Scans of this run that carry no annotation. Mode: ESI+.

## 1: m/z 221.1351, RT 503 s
# m/z,Abund
95.048,29.7
97.965,16.8
105.032,15.8
108.993,14.9
115.054,26.2
117.001,16.8
117.070,20.8
119.085,21.8
120.077,18.8
128.063,19.8
134.954,25.7
141.070,56.4
161.042,23.3
161.954,15.3
189.069,16.8
191.087,100.0
192.091,18.8
219.078,16.3

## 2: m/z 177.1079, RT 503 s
# m/z,Abund
101.002,8.4
103.052,14.4
105.069,9.0
115.053,100.0
117.069,51.8
118.074,10.1
127.052,15.6
128.061,63.9
129.068,46.0
130.073,10.9
141.070,9.8
151.055,17.2
152.061,48.9
153.069,60.7
154.077,28.9
155.061,13.0
155.086,52.1
165.070,24.2

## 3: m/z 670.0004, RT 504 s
# m/z,Abund
99.080,5.8
102.066,82.2
111.071,7.6
113.058,5.3
117.090,13.1
124.080,59.7
131.069,10.9
133.085,100.0
144.076,12.6
146.093,38.0
155.099,15.0
166.090,13.0
168.107,13.4
177.112,43.7
188.102,5.9
190.121,6.0
221.138,8.6
290.107,5.8

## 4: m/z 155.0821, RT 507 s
# m/z,Abund
95.047,6.2
105.044,8.1
115.054,88.3
116.060,5.5
126.046,11.7
127.054,32.7
128.061,100.0
129.044,4.1
129.069,62.8
139.054,5.2
145.064,6.3
151.053,8.5
152.061,53.4
153.069,92.3
155.085,55.4

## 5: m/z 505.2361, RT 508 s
# m/z,Abund
102.066,46.5
124.080,32.4
133.085,57.8
135.091,24.0
146.094,18.8
177.112,15.7
179.085,50.0
297.150,15.9
325.143,15.9
326.151,22.9
327.158,26.3
343.097,12.3
385.144,13.3
414.181,12.6
427.194,13.2
462.180,24.8
463.188,39.6
505.236,100.0

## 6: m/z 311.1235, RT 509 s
# m/z,Abund
106.064,22.3
118.065,45.9
119.068,4.5
135.091,100.0
136.095,10.8
199.181,10.5
203.155,9.8
227.175,5.6
248.175,7.0
254.249,7.7
270.148,7.2

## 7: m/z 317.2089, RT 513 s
# m/z,Abund
105.066,27.0
117.070,73.6
135.091,100.0
147.118,20.8
162.975,28.7
227.181,21.9
239.036,21.4
243.095,55.1
248.173,33.2
269.979,23.0
271.086,71.9
272.092,47.2
275.011,19.7
275.035,19.7
276.167,34.8
289.098,20.2
299.075,25.9
315.091,23.0

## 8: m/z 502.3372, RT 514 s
# m/z,Abund
99.080,6.4
102.067,87.6
111.071,9.7
115.074,5.6
117.091,10.1
120.080,4.0
124.080,77.5
133.085,100.0
134.090,6.9
144.076,26.3
146.093,13.2
155.098,16.3
157.122,5.3
161.065,5.3
166.090,14.5
177.113,21.7
184.074,8.0

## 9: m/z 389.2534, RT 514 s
# m/z,Abund
95.082,4.9
134.959,5.6
136.974,100.0
149.022,21.6
154.984,10.2
155.083,5.0
156.980,5.2
157.100,4.8
177.102,6.2
214.987,25.2
216.985,6.9
230.961,11.7
236.995,8.4
248.972,12.2
279.058,4.9
283.058,6.6
308.969,5.3
322.274,4.9

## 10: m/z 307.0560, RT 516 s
# m/z,Abund
98.093,14.1
102.002,14.5
105.070,20.9
106.065,16.7
107.084,13.7
117.069,19.8
118.998,14.1
135.091,61.2
136.974,100.0
149.132,14.5
152.946,30.0
154.988,22.4
155.087,17.1
199.181,15.2
209.117,19.8
212.025,24.7
215.081,14.1
227.178,13.7

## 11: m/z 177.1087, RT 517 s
# m/z,Abund
95.085,15.1
101.001,36.4
101.950,13.4
102.045,14.2
102.950,12.5
106.013,12.1
108.044,12.1
111.983,13.8
115.054,18.8
117.069,63.6
117.961,10.9
127.053,16.7
128.062,100.0
129.073,14.6
142.020,12.1
146.056,10.5
152.062,13.4
155.062,42.3

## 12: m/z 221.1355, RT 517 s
# m/z,Abund
96.020,17.9
96.936,18.5
97.965,19.6
106.066,22.0
110.997,19.6
120.994,19.6
123.118,20.8
128.062,28.6
134.955,36.9
135.960,17.9
137.039,20.2
142.077,20.2
142.976,18.5
149.053,21.4
163.960,19.0
169.032,29.8
191.085,100.0
192.093,29.8

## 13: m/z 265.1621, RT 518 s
# m/z,Abund
105.069,27.0
106.063,20.4
117.069,83.8
125.096,20.4
143.017,23.4
152.071,100.0
160.114,24.5
161.104,23.4
187.007,24.0
188.008,18.6
191.086,23.4
191.953,18.6
192.093,53.9
206.104,18.6
213.008,18.6
214.088,22.2
218.981,19.8
220.090,20.4

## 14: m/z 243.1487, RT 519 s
# m/z,Abund
96.066,19.4
97.964,35.5
98.057,29.6
105.069,100.0
117.069,79.1
118.072,23.7
120.082,31.2
121.888,21.0
125.070,18.8
128.061,22.6
129.070,29.0
131.085,22.6
141.070,20.4
153.893,49.5
154.074,22.0
155.085,28.5
165.066,25.8
240.103,42.5

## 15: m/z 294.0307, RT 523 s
# m/z,Abund
95.059,29.6
95.085,16.7
100.021,16.3
114.036,22.2
115.054,14.0
119.994,76.7
120.043,44.0
139.029,13.6
148.060,14.4
150.039,15.2
161.073,23.4
165.063,19.5
178.034,26.5
190.032,100.0
207.060,14.0
220.126,14.8
223.102,17.9
290.202,20.2

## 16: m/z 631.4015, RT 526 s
# m/z,Abund
99.078,5.4
102.066,30.0
124.080,20.2
133.086,33.0
144.078,4.2
146.093,8.4
155.098,8.8
168.108,4.5
177.112,15.0
199.125,7.4
327.196,100.0
328.200,20.9
329.194,4.3
627.158,7.2
627.355,10.2
627.768,4.8

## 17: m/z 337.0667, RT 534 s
# m/z,Abund
95.083,15.5
103.053,18.6
107.048,52.3
107.085,19.5
124.046,15.9
129.101,24.5
133.098,19.5
135.044,39.6
137.061,19.5
138.919,16.4
147.112,36.8
153.071,21.4
188.939,16.4
195.081,16.8
213.090,100.0
213.159,34.1
214.096,30.0
255.139,34.1

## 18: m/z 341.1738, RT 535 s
# m/z,Abund
134.956,22.2
227.034,36.3
239.065,14.7
241.050,17.5
244.037,17.8
269.044,62.4
272.033,23.7
287.056,79.2
297.040,36.3
300.030,18.2
301.071,100.0
302.076,15.3
312.063,16.1
313.072,28.6
315.050,97.9
327.086,47.7
330.073,61.4
341.176,56.9

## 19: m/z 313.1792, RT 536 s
# m/z,Abund
135.091,12.6
211.040,11.0
224.044,7.6
226.064,10.0
239.037,11.0
253.052,6.3
254.057,97.2
255.061,11.3
257.044,14.3
270.048,6.6
271.060,100.0
272.065,26.2
282.052,55.3
283.058,9.5
299.055,14.0
300.064,72.2
301.064,13.1
313.181,39.1

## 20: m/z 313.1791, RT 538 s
# m/z,Abund
168.058,19.9
196.052,24.7
197.058,16.1
224.047,41.7
225.054,20.4
226.064,17.3
252.042,29.2
253.048,16.3
254.058,47.5
257.046,45.1
271.060,86.7
272.064,15.9
282.052,100.0
283.023,30.6
285.039,64.2
286.043,14.5
300.064,37.2
313.182,21.6

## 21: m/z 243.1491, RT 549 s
# m/z,Abund
96.020,11.5
98.058,31.9
105.069,100.0
106.052,11.2
106.072,9.0
110.101,11.5
119.094,9.5
120.080,68.9
122.096,31.1
135.079,17.9
137.026,9.5
146.094,9.5
162.973,12.9
166.997,16.8
168.918,17.9
178.056,9.2
180.985,9.0
240.102,32.2

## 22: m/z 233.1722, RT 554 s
# m/z,Abund
95.050,10.7
95.084,17.2
115.053,17.2
122.002,12.5
128.061,36.4
129.071,12.2
140.031,12.2
141.069,100.0
142.073,21.3
152.062,32.3
154.077,19.1
154.990,12.9
155.085,14.1
165.934,14.1
169.059,13.2
169.101,50.5
170.105,17.2
191.099,14.1

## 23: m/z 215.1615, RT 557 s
# m/z,Abund
98.058,4.7
107.048,8.4
135.043,14.0
158.190,100.0
159.193,11.2
211.144,7.4
213.092,22.4

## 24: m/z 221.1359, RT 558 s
# m/z,Abund
95.086,27.6
103.925,32.4
105.045,31.9
107.085,28.1
109.100,27.0
118.947,100.0
119.050,17.8
120.942,27.6
133.099,26.5
134.065,20.0
134.953,18.9
147.119,28.6
151.111,22.7
157.073,20.0
165.055,23.8
172.046,23.8
191.087,36.2
192.091,18.9

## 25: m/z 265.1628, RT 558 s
# m/z,Abund
103.054,24.9
107.048,77.6
109.027,8.7
121.028,15.4
123.042,12.3
129.069,7.5
135.044,83.2
152.063,27.3
165.070,35.2
166.076,10.3
167.085,41.2
177.070,21.9
185.095,12.4
194.072,10.5
195.081,13.7
213.091,100.0
220.088,11.6
239.109,16.4

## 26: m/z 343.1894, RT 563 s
# m/z,Abund
99.007,4.3
135.116,4.3
149.001,4.8
168.990,6.9
187.021,4.6
205.017,4.0
267.904,4.0
282.279,100.0
283.282,21.8
287.057,4.8
308.220,6.5
315.051,4.6
322.202,4.9
343.191,35.5

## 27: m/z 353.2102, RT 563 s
# m/z,Abund
136.972,16.6
150.122,11.4
157.015,9.1
160.025,16.9
165.938,10.9
173.059,10.3
182.031,9.4
215.026,8.6
222.055,11.4
228.094,9.4
237.997,8.6
254.084,12.6
269.156,10.0
280.138,8.9
283.060,11.1
292.093,10.9
295.083,13.7
353.211,100.0

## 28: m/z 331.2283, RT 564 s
# m/z,Abund
95.083,26.7
105.068,25.2
109.099,19.9
111.078,11.1
119.084,9.8
131.049,12.1
133.099,9.8
147.116,16.6
148.037,9.3
152.946,9.3
171.151,10.3
180.944,10.8
196.079,9.6
210.148,11.8
249.226,11.1
270.279,100.0
271.283,26.2
313.220,11.1

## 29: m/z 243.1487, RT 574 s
# m/z,Abund
95.046,15.5
95.085,17.5
98.062,15.1
103.054,27.8
105.069,100.0
106.071,16.7
107.083,14.3
118.071,11.9
120.080,42.5
121.085,13.9
126.103,16.7
127.050,12.7
129.066,11.5
154.072,34.1
155.001,15.9
156.081,14.3
161.944,12.7
173.061,11.5

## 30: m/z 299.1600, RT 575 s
# m/z,Abund
99.091,19.0
105.069,49.3
105.087,16.1
115.056,28.0
117.070,100.0
131.084,21.8
131.971,16.6
132.962,19.9
161.009,20.4
172.052,15.6
184.054,16.6
212.051,16.6
220.085,22.8
235.110,16.1
248.990,22.3
265.024,25.6
281.143,15.6
283.060,19.4

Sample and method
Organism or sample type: Photorhabdus or Xenorhabdus
Acquired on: impact
Preparation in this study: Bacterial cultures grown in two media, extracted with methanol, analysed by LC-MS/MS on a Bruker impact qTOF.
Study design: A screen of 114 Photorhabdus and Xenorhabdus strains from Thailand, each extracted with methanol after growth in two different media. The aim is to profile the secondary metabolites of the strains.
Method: Bruker impact qTOF LC-MS/MS
Extract: methanol
Material: bacterial culture extract
Dataset: PhotoXeno Thai screen
